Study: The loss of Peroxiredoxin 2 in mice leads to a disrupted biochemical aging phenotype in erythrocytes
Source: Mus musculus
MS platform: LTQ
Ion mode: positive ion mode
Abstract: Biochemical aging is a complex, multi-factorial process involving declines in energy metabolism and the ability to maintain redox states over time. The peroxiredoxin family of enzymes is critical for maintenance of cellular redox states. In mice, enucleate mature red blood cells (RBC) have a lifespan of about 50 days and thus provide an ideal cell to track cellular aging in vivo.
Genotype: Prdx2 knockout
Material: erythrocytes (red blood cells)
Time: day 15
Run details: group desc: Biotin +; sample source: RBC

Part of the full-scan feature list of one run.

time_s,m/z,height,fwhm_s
222,409.1,1.5e4,5
222,341.1,8.1e3,2
223,401.2,4.3e4,2
223,319.0,3.5e4,2
223,159.1,2.6e4,31
223,121.1,2.3e4,34
223,784.4,8.3e3,2
223,176.1,3.5e4,23
223,408.2,3.2e4,2
224,415.2,8.0e3,5
224,540.1,7.8e3,3
224,333.0,9.0e3,5
224,416.2,8.1e3,7
224,120.1,7.1e3,33
224,333.2,1.2e4,3
224,334.2,9.6e3,2
225,413.4,1.1e4,3
225,810.2,7.8e3,2
225,143.2,2.9e4,4
225,160.2,2.5e4,8
225,386.1,1.1e4,3
225,353.5,8.6e3,3
226,358.2,1.0e4,3
226,811.1,8.2e3,3
226,345.1,7.7e3,12
226,321.1,4.2e4,2
226,423.3,3.9e4,2
226,315.3,3.8e4,2
226,322.2,1.5e4,6
226,425.7,1.4e4,2
226,270.1,1.3e4,8
226,376.2,7.1e3,3
227,430.4,4.1e4,3
227,410.0,1.4e4,20
227,413.0,1.3e4,10
227,312.1,1.2e4,16
227,328.2,1.2e4,6
227,431.1,1.2e4,3
227,414.3,9.9e3,2
227,422.0,7.3e3,3
